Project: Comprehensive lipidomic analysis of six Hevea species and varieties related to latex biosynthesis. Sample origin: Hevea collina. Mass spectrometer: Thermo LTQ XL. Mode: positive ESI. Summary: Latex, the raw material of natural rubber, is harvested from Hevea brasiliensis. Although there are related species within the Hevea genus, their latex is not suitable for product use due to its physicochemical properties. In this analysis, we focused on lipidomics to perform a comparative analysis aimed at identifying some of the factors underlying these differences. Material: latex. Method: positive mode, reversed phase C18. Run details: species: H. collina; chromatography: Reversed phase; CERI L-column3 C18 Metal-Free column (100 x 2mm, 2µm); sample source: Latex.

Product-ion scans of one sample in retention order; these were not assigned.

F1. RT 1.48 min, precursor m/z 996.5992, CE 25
质荷比|相对强度
123.863|12
156.903|11
161.872|13
216.123|21
239.860|11
509.754|11
551.916|11
729.412|14
814.821|14
825.902|15
996.596|100

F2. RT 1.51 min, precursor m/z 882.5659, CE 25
质荷比|相对强度
131.861|9
180.074|12
306.344|9
307.904|11
362.953|10
452.969|12
564.987|10
776.058|11
863.316|11
882.565|100

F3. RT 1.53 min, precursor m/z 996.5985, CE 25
质荷比|相对强度
216.122|26
235.916|16
268.754|16
323.971|16
346.705|15
407.027|16
473.530|14
521.723|17
892.467|19
924.683|18
996.597|100

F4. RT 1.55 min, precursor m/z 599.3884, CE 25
质荷比|相对强度
116.008|12
287.055|15
327.962|16
364.927|13
500.231|15
599.388|100

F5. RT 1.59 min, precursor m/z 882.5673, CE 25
质荷比|相对强度
137.022|11
198.853|12
214.122|12
229.735|11
266.778|12
282.100|11
332.723|11
389.907|10
636.041|11
659.385|12
700.578|11
873.992|11
882.561|100

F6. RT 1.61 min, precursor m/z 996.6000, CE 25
质荷比|相对强度
118.118|23
120.050|26
186.161|29
216.120|32
306.081|36
376.134|25
415.437|26
632.748|27
647.314|26
680.948|25
685.522|28
715.141|30
745.137|26
761.257|24
895.219|30
959.196|24
983.505|33
996.598|100

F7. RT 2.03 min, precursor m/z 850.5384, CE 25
质荷比|相对强度
113.029|8
164.898|9
191.888|9
298.959|10
329.753|10
493.786|9
813.092|9
850.539|100

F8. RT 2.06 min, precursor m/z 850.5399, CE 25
质荷比|相对强度
109.085|7
263.988|9
353.176|10
649.644|10
664.971|9
720.793|10
741.374|9
768.452|24
850.540|100

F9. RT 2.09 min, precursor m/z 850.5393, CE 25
质荷比|相对强度
114.939|9
180.190|11
198.002|9
207.879|8
285.233|9
406.866|9
411.160|8
452.739|11
622.539|10
639.231|9
658.440|10
727.798|9
740.888|11
768.467|17
850.540|100

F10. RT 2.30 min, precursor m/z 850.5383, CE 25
质荷比|相对强度
250.118|11
388.006|11
457.016|10
461.720|10
718.391|10
768.447|21
850.538|100

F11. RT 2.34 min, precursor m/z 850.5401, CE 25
质荷比|相对强度
117.893|11
245.743|15
398.461|13
557.478|13
762.793|10
767.493|15
768.454|27
850.538|100

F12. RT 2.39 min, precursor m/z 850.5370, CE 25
质荷比|相对强度
136.949|14
155.860|14
205.161|13
271.087|16
721.206|14
850.536|100

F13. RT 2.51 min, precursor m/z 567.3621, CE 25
质荷比|相对强度
128.099|8
152.027|8
155.104|8
186.161|8
202.107|11
217.031|8
280.734|10
312.006|9
485.285|21
509.596|9
567.363|100

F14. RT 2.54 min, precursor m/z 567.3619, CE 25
质荷比|相对强度
126.169|9
137.855|8
141.055|8
168.978|8
202.109|9
204.144|8
211.046|8
410.044|8
485.286|26
567.365|100

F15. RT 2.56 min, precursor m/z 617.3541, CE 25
质荷比|相对强度
232.849|15
281.226|15
290.947|14
362.702|14
420.114|15
434.734|16
548.897|14
581.380|100
617.356|56

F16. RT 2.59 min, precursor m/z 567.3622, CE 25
质荷比|相对强度
251.286|15
371.861|13
379.012|12
422.938|15
441.804|13
485.287|19
567.363|100

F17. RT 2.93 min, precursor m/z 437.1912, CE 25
质荷比|相对强度
103.911|8
180.211|8
245.990|8
261.139|8
364.356|7
437.193|100

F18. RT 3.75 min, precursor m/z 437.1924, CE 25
质荷比|相对强度
111.077|6
138.032|8
146.053|6
204.791|8
291.054|7
320.374|7
355.859|7
358.910|8
384.053|7
437.193|100

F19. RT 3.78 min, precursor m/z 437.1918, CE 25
质荷比|相对强度
104.141|6
106.043|7
158.005|7
162.998|8
200.868|6
223.252|7
277.939|7
437.193|100

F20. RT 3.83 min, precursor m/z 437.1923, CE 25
质荷比|相对强度
172.821|6
196.020|6
197.796|7
206.789|6
222.939|7
225.005|6
281.078|7
318.373|6
437.192|100

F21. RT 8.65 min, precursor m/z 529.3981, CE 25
质荷比|相对强度
117.063|5
184.073|100
266.186|7
461.952|7
496.931|6
527.293|5
529.398|43

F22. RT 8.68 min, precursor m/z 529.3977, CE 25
质荷比|相对强度
175.180|3
184.073|100
191.102|3
220.146|3
249.969|3
496.466|3
529.399|43

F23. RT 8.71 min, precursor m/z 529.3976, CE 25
质荷比|相对强度
184.073|100
223.049|2
227.137|2
259.024|2
331.038|3
470.448|2
507.709|2
527.871|2
529.398|37

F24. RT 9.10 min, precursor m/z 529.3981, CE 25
质荷比|相对强度
104.107|30
125.000|1
152.820|1
184.073|51
258.110|1
346.333|2
452.317|1
511.388|9
529.399|100

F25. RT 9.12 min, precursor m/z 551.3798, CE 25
质荷比|相对强度
100.906|3
104.107|38
108.008|4
146.982|7
205.959|5
269.125|4
318.015|3
400.306|3
492.306|74
551.380|100

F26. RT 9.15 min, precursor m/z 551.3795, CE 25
质荷比|相对强度
104.107|35
146.981|4
216.222|2
217.080|2
308.224|2
321.802|2
428.114|3
458.024|3
492.307|69
551.380|100

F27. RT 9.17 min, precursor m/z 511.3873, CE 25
质荷比|相对强度
163.015|2
181.026|1
185.057|1
452.316|5
453.320|1
486.155|1
511.389|100

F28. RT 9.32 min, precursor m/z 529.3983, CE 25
质荷比|相对强度
104.107|27
184.073|45
258.112|1
337.179|1
346.335|1
409.926|1
414.375|1
426.233|1
445.478|1
510.377|1
511.388|9
529.399|100

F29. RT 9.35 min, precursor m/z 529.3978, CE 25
质荷比|相对强度
104.107|37
184.073|61
258.111|2
345.319|1
381.335|2
419.656|1
474.407|1
511.389|8
529.399|100

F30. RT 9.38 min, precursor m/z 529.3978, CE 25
质荷比|相对强度
104.107|31
107.991|2
184.073|53
197.892|2
209.896|2
248.146|1
299.898|2
326.197|2
393.292|2
421.766|2
457.021|2
485.262|2
485.435|1
499.730|2
511.389|8
526.902|2
529.398|100

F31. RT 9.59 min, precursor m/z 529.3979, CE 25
质荷比|相对强度
104.107|23
130.119|5
184.073|53
204.002|7
209.866|6
225.276|5
258.936|5
282.052|5
529.399|100

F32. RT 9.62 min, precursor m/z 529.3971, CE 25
质荷比|相对强度
104.107|23
178.780|9
184.073|51
344.809|8
388.213|7
461.663|8
482.445|8
526.190|10
529.398|100

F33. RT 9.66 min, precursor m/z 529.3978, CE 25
质荷比|相对强度
104.107|22
134.100|9
135.978|9
138.955|9
177.877|9
184.073|58
192.218|9
243.962|10
279.064|11
343.675|9
398.001|10
529.398|100

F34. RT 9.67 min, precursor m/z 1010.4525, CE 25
质荷比|相对强度
100.999|82
146.143|75
182.136|81
202.767|98
237.893|86
300.342|78
304.851|88
358.821|80
390.455|86
532.910|82
550.320|85
579.474|85
618.721|70
687.247|94
739.341|100
784.761|84
785.104|80

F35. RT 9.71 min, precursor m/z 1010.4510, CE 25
质荷比|相对强度
105.007|74
178.149|98
260.718|74
302.878|80
359.124|90
474.081|83
547.971|82
693.250|77
738.089|71
829.154|67
985.122|100

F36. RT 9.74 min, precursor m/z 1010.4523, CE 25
质荷比|相对强度
137.101|76
143.904|81
156.127|76
281.002|75
344.171|80
352.669|100
489.901|98
691.469|86
736.895|86
761.922|84
768.317|98
977.501|91

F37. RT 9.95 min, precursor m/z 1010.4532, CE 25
质荷比|相对强度
156.015|97
231.095|94
245.862|78
295.356|66
295.367|65
323.129|65
383.896|68
408.444|85
482.999|89
497.214|100
523.996|82
710.194|74
780.923|89
870.631|93

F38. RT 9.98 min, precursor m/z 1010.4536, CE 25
质荷比|相对强度
107.937|100
118.962|77
128.918|73
245.907|78
275.845|88
278.750|85
363.434|77
413.285|74
469.900|97
475.666|82
484.016|71
497.216|88
544.537|74
545.745|85
733.289|96
834.184|86
851.973|90
858.203|77

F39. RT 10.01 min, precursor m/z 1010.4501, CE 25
质荷比|相对强度
101.095|63
107.978|49
243.799|52
251.738|56
331.188|100
452.882|60
497.219|87
507.758|62
573.944|61
946.339|60

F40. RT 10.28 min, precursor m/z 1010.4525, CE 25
质荷比|相对强度
103.948|68
104.867|95
163.026|76
282.204|85
304.334|88
331.187|100
352.001|84
369.122|74
461.707|80
535.210|90
573.902|75
641.189|93
688.023|84
714.086|77
835.558|86
888.639|90
901.523|80

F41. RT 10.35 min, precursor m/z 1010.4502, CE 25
质荷比|相对强度
100.987|79
152.989|73
172.790|88
205.852|100
250.009|77
429.489|88
583.495|85

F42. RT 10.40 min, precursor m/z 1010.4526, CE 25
质荷比|相对强度
139.059|86
235.776|83
384.120|68
391.038|92
499.557|79
563.411|80
565.129|88
609.177|85
624.730|76
678.475|100
721.475|84
987.910|87

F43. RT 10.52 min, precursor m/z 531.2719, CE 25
质荷比|相对强度
119.085|100
292.316|18
321.312|16
330.375|20
361.745|15
398.201|19
415.805|18
433.997|18
435.298|17
470.311|16
518.507|17
531.269|47

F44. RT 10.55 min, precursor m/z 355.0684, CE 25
质荷比|相对强度
150.178|24
216.221|27
326.914|27
355.068|100

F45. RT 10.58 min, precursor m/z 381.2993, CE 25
质荷比|相对强度
212.906|9
232.100|7
254.768|8
262.009|9
317.947|8
381.300|100

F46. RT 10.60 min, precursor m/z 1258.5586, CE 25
质荷比|相对强度
107.059|53
124.935|56
312.851|56
366.659|54
538.405|61
740.403|69
1106.670|83
1129.929|100

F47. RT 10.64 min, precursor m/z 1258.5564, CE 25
质荷比|相对强度
101.096|62
152.042|55
178.783|54
215.867|65
220.985|58
276.909|57
360.902|56
520.564|53
677.439|48
817.350|55
846.687|54
1129.885|100
1142.193|63
1198.886|56

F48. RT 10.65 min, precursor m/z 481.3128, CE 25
质荷比|相对强度
117.866|9
124.927|11
136.922|11
137.860|9
157.984|8
380.773|11
402.844|9
421.286|13
456.313|10
481.314|100

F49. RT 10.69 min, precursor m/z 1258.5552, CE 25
质荷比|相对强度
100.071|41
161.176|53
331.191|100
383.005|53
420.697|51
688.649|49
1111.404|51
1129.933|80
1181.071|55

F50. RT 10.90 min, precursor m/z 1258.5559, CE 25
质荷比|相对强度
101.095|94
103.055|53
149.023|95
153.936|51
208.943|68
231.101|96
249.111|97
311.181|66
331.188|100
337.134|71
349.312|72
395.910|62
563.167|66
692.467|59
731.538|68
1129.926|87

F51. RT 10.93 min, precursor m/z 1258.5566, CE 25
质荷比|相对强度
116.859|49
149.021|44
191.071|60
205.214|40
208.092|39
380.312|45
570.364|42
812.673|50
1035.937|46
1129.902|100

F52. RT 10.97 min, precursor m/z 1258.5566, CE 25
质荷比|相对强度
101.096|88
118.017|57
158.097|46
207.940|47
294.069|53
331.193|100
368.889|50
588.210|50
726.564|56
808.560|68
1204.541|57

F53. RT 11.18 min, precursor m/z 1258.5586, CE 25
质荷比|相对强度
157.188|68
196.253|70
333.891|90
363.664|66
475.089|59
487.918|73
528.425|71
583.461|84
588.348|66
704.211|83
728.895|75
733.833|72
864.550|76
1198.313|100

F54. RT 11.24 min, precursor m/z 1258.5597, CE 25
质荷比|相对强度
126.117|49
128.081|42
200.160|41
203.941|68
226.016|43
275.707|45
299.909|45
300.362|51
349.927|42
384.456|43
448.818|39
474.845|52
655.716|47
790.924|73
915.566|47
1048.520|53
1128.008|42
1129.913|100
1178.839|44

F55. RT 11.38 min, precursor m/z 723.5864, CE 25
质荷比|相对强度
102.091|19
113.955|10
184.959|11
226.879|10
245.110|11
256.101|10
340.324|13
568.845|11
625.041|10
723.586|100

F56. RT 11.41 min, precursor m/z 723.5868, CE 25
质荷比|相对强度
141.949|11
142.071|10
149.943|10
171.208|11
181.785|10
226.842|13
271.873|13
318.170|12
340.141|11
340.325|14
528.267|13
551.905|12
638.112|11
700.908|12
723.587|100

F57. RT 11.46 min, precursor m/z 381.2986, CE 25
质荷比|相对强度
121.101|5
155.921|6
164.880|5
265.252|11
270.082|5
353.430|6
381.299|100

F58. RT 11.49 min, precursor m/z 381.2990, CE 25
质荷比|相对强度
104.914|4
121.100|4
123.042|4
126.077|4
176.073|4
381.300|100

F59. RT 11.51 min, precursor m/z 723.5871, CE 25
质荷比|相对强度
100.094|4
120.158|5
154.929|5
175.172|6
302.196|6
340.320|16
345.835|5
440.145|5
467.686|5
519.830|5
723.586|100

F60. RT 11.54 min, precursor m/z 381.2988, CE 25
质荷比|相对强度
101.933|3
110.887|3
158.956|4
301.357|4
356.111|4
381.299|100
